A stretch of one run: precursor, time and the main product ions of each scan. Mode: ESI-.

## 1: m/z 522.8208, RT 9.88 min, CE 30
(43.0017) 99
(468.8148) 164
(486.7642) 500
(486.8710) 833
(486.9126) 1000
(522.8223) 345

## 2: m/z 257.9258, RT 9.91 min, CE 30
(42.0041) 84
(61.9873) 74
(136.9376) 247
(154.9430) 263
(177.9184) 63
(179.9833) 63
(196.9060) 165
(214.9120) 517
(239.9122) 346
(239.9527) 691
(257.9287) 1000

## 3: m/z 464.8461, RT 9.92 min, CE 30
(59.0154) 283
(61.9893) 124
(78.9630) 187
(291.1890) 179
(361.9055) 700
(405.2828) 423
(410.8986) 213
(428.8618) 653
(428.9376) 109
(446.8458) 444
(446.8983) 1000

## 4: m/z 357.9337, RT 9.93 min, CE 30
(61.9889) 1000
(257.9237) 23
(258.9212) 467
(339.8710) 50

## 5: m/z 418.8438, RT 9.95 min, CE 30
(43.0007) 71
(59.0135) 382
(78.9596) 83
(116.9256) 33
(265.1545) 202
(274.8836) 642
(275.8770) 154
(275.8987) 154
(316.8603) 110
(318.8849) 608
(319.8859) 499
(336.8987) 227
(337.8910) 285
(340.8678) 744
(352.8477) 58
(356.8246) 117
(374.8317) 60
(382.8581) 1000
(382.8839) 667
(382.9181) 939
(400.8295) 186
(400.8424) 248
(400.9188) 124

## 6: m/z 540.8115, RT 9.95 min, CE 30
(78.9649) 41
(119.9448) 30
(330.9112) 34
(440.8319) 116
(444.8412) 29
(460.8491) 99
(478.7964) 60
(478.8211) 181
(479.8249) 81
(486.7785) 41
(486.7878) 102
(486.8576) 61
(504.8092) 807
(504.8441) 83
(504.8554) 62
(522.8188) 1000
(522.8535) 189

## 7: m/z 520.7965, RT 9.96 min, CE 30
(42.9997) 49
(61.9875) 29
(265.1437) 157
(376.8408) 35
(384.8317) 35
(401.8438) 36
(402.8233) 36
(414.8279) 73
(417.8538) 147
(418.8346) 55
(420.8249) 101
(440.7970) 71
(440.8156) 356
(440.8492) 94
(442.8628) 57
(442.8872) 78
(442.9233) 76
(444.8364) 209
(454.2903) 57
(458.8199) 96
(466.8245) 588
(466.8568) 304
(484.8221) 1000
(484.8454) 262
(502.8277) 242
(502.8564) 343

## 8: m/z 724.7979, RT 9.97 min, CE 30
(603.7848) 181
(643.8156) 312
(644.8254) 125
(663.7829) 190
(670.7136) 64
(670.7499) 64
(688.7333) 581
(688.7719) 1000
(688.8330) 258
(706.7014) 65
(706.7256) 490
(706.9700) 196

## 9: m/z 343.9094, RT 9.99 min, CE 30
(61.9869) 166
(240.9171) 114
(258.1022) 59
(258.9179) 1000

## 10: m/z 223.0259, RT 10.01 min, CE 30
(43.0010) 1000
(59.0138) 827
(59.0170) 689
(74.9926) 466
(83.0519) 817
(98.9507) 178
(145.0355) 648
(182.9198) 971

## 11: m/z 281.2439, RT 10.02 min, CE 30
(42.9963) 196
(59.0173) 229
(61.9882) 558
(200.9002) 528
(214.9246) 219
(244.9031) 117
(262.9220) 242
(281.2480) 1000

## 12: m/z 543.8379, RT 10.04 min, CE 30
(42.9995) 33
(61.9911) 99
(119.9496) 92
(127.9699) 114
(248.9784) 159
(265.1400) 164
(396.8640) 134
(412.8167) 102
(422.8591) 759
(422.8901) 69
(440.8632) 968
(443.8297) 35
(443.8682) 106
(465.8657) 181
(489.8384) 297
(507.7678) 113
(507.8073) 567
(507.8453) 227
(507.8764) 227
(507.9054) 340
(525.7845) 192
(525.8315) 1000

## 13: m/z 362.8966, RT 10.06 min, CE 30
(43.0002) 165
(59.0138) 219
(61.9890) 98
(119.0154) 25
(137.0936) 106
(181.0772) 61
(199.0952) 32
(220.8855) 134
(238.8902) 105
(238.9046) 370
(258.9138) 254
(259.9192) 1000
(265.1439) 110
(265.1536) 37
(278.9335) 75
(278.9415) 141
(278.9492) 104
(284.9234) 152
(296.8694) 194
(300.9392) 78
(304.9350) 158
(326.9147) 41
(344.8568) 42
(344.8724) 251
(362.8918) 172

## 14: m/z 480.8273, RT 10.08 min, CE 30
(265.1447) 61
(396.8709) 40
(400.8229) 37
(418.8503) 38
(443.4409) 23
(444.8475) 1000
(462.8051) 22
(462.8474) 75

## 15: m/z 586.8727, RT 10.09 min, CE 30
(146.9646) 92
(265.1429) 101
(421.8549) 37
(421.8966) 55
(464.8380) 96
(465.8655) 437
(465.9112) 38
(506.8146) 130
(524.8294) 61
(524.9017) 183
(532.8243) 41
(532.9005) 21
(550.8187) 1000
(550.8612) 452
(568.8459) 531
(568.8822) 215

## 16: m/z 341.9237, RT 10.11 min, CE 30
(42.0010) 28
(59.0131) 49
(61.9896) 1000
(116.9271) 35
(221.8938) 256
(248.9783) 102
(256.9493) 69
(305.9416) 56

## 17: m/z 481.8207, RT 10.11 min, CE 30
(127.9762) 80
(258.9270) 38
(266.1471) 155
(301.9311) 82
(318.8810) 613
(336.8942) 174
(361.8983) 225
(362.8761) 226
(362.8993) 68
(396.8653) 826
(401.8434) 285
(403.8655) 48
(445.8313) 1000
(445.8551) 675
(445.8860) 600
(463.8564) 408
(463.8902) 459

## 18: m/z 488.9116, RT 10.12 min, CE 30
(43.0027) 109
(59.0150) 1000
(60.9935) 480
(61.9869) 131
(222.0869) 310
(222.7734) 124
(224.1943) 343
(224.7834) 187
(225.0012) 125
(226.0053) 313
(226.7612) 188
(226.8753) 188
(227.2581) 188
(228.7631) 189
(229.1660) 315
(265.1492) 280
(302.9253) 73
(350.9147) 312
(351.8959) 312
(385.9292) 276
(403.9385) 419
(403.9470) 251
(408.8665) 84
(422.8539) 257
(452.7847) 89
(470.8723) 486

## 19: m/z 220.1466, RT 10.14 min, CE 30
(59.0174) 21
(61.9879) 64
(105.0684) 62
(108.0269) 21
(121.0655) 70
(147.0465) 61
(148.0503) 287
(149.0374) 62
(149.0608) 783
(205.1215) 1000
(220.1475) 461

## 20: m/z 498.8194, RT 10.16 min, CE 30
(61.9890) 40
(116.9267) 104
(119.9494) 33
(135.9449) 35
(194.9055) 111
(248.9743) 1000
(298.8781) 21
(318.8920) 22
(325.1901) 75
(362.9048) 23
(378.8498) 35
(381.9878) 24
(386.9240) 48
(398.8676) 85
(418.8189) 146
(418.8525) 50
(420.8402) 137
(422.8437) 56
(422.8643) 209
(422.8996) 37
(436.2374) 63
(436.8487) 25
(440.8686) 126
(442.8171) 51
(444.8036) 225
(444.8380) 128
(444.8580) 78
(462.7919) 188
(462.8115) 173
(462.8586) 186
(480.8070) 126
(480.8482) 178
(480.9892) 40

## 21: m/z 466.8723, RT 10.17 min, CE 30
(42.9994) 56
(59.0138) 43
(61.9877) 67
(116.9316) 46
(127.9741) 44
(224.9534) 64
(265.1480) 115
(281.9591) 71
(293.1787) 24
(304.9308) 74
(311.1422) 75
(319.8879) 420
(320.8707) 76
(363.8448) 81
(363.8907) 1000
(381.8696) 138
(386.9044) 139
(386.9237) 56
(404.8488) 39
(421.8034) 29
(430.8864) 81
(430.9074) 260
(430.9466) 337
(433.7829) 59
(448.8316) 60
(448.8876) 464
(448.9208) 150
(466.8690) 564

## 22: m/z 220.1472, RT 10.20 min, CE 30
(42.0041) 33
(61.9916) 47
(134.0380) 39
(148.0515) 204
(149.0618) 1000
(154.9512) 21
(205.1223) 480
(220.1497) 412

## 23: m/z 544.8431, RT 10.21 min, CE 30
(43.0031) 44
(265.1481) 240
(318.8830) 72
(373.3699) 52
(412.8266) 109
(413.8234) 164
(422.8676) 83
(423.8591) 359
(441.8804) 197
(464.8098) 29
(466.8584) 203
(468.8634) 218
(468.8794) 58
(480.9759) 265
(482.8188) 29
(508.8044) 30
(508.8639) 166
(508.8775) 45
(508.9121) 91
(526.7807) 123
(526.8356) 1000
(526.8898) 185

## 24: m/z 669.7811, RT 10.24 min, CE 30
(447.8867) 211
(519.7867) 136
(548.8120) 671
(566.7960) 24
(566.8154) 122
(566.8378) 24
(566.8846) 71
(566.9080) 71
(575.9247) 24
(593.8198) 33
(593.8672) 24
(607.7787) 68
(615.8094) 293
(615.8931) 136
(633.7585) 25
(633.7969) 1000
(633.8304) 50
(633.8509) 75
(651.7695) 302
(651.8013) 57
(651.8236) 210
(652.0002) 127

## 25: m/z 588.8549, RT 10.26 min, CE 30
(146.9651) 84
(265.1488) 130
(293.1747) 27
(423.8683) 66
(441.7995) 50
(441.8644) 101
(457.8362) 86
(467.8364) 52
(467.8644) 297
(467.9005) 48
(485.7812) 71
(485.8276) 141
(489.8445) 35
(503.8069) 126
(508.7958) 36
(508.8539) 25
(526.7775) 55
(552.8259) 1000
(570.8413) 779
(570.9086) 77
(570.9807) 57

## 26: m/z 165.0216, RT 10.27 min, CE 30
(61.9884) 516
(65.9992) 133
(74.9897) 71
(74.9943) 426
(91.0252) 78
(121.0305) 541
(149.0132) 1000

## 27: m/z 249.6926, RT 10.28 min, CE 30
(249.9648) 250
(249.9837) 1000

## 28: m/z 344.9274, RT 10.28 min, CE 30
(59.0150) 381
(61.9893) 49
(259.9121) 1000
(259.9226) 200
(282.9545) 626

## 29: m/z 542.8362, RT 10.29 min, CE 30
(61.9909) 50
(146.9662) 58
(265.1438) 401
(265.1558) 114
(388.8970) 100
(396.8546) 51
(396.8784) 127
(402.8371) 51
(421.8385) 323
(421.8678) 438
(422.8285) 183
(422.8819) 78
(423.8567) 426
(439.8627) 153
(440.7888) 27
(441.8619) 27
(442.8846) 107
(446.8352) 81
(448.8983) 27
(462.7953) 109
(462.8437) 55
(464.8898) 110
(466.8681) 1000
(480.7994) 112
(480.8567) 77
(481.8431) 112
(488.8441) 390
(488.8696) 197
(488.9338) 28
(506.7766) 57
(506.8136) 859
(506.8847) 29
(524.7734) 175
(524.8022) 357
(524.8378) 536
(524.8795) 146

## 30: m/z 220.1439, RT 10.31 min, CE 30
(59.0179) 22
(61.9907) 47
(105.0704) 54
(106.0461) 22
(108.0221) 48
(121.0690) 48
(148.0530) 324
(149.0598) 772
(177.0713) 28
(177.1284) 42
(201.9980) 22
(204.1457) 23
(205.1228) 1000
(220.1463) 801

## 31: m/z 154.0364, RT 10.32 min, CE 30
(41.9991) 555
(46.0006) 310
(57.9794) 435
(57.9959) 348
(61.9898) 180
(79.9537) 204
(85.0069) 1000

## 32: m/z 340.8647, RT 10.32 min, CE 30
(59.0138) 105
(61.9895) 1000
(116.9287) 93
(183.0422) 55
(220.9030) 158
(220.9367) 90
(248.8768) 32
(248.9789) 159
(260.9432) 65
(278.8771) 211
(304.9359) 106
(322.8835) 127

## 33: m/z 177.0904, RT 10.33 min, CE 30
(59.0140) 366
(76.9734) 417
(158.9179) 1000

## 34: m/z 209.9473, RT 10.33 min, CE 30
(42.0009) 42
(61.9886) 1000
(78.9624) 143

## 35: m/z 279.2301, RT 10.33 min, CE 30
(61.9885) 487
(260.9089) 500
(260.9196) 1000

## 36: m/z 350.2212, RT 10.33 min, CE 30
(96.9582) 123
(265.1469) 1000
(265.1813) 82
(350.2185) 563

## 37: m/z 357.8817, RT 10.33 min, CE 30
(61.9889) 1000
(258.9193) 444

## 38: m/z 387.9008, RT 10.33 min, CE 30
(302.9212) 1000

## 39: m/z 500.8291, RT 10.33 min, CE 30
(146.9631) 552
(379.8542) 709
(464.7767) 589
(464.8644) 589
(482.8328) 1000

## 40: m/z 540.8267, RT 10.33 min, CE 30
(464.8901) 539
(504.7973) 281
(522.8162) 1000

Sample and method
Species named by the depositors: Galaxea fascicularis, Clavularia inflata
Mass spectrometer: ABI Sciex 6600 TripleTOF
Study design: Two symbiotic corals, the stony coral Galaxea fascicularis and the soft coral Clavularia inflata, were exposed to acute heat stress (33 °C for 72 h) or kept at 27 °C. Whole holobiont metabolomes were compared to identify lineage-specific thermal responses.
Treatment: heat stress (33 °C)
Material: whole coral holobiont
Method: HILIC, negative mode
Time: 72 h
Run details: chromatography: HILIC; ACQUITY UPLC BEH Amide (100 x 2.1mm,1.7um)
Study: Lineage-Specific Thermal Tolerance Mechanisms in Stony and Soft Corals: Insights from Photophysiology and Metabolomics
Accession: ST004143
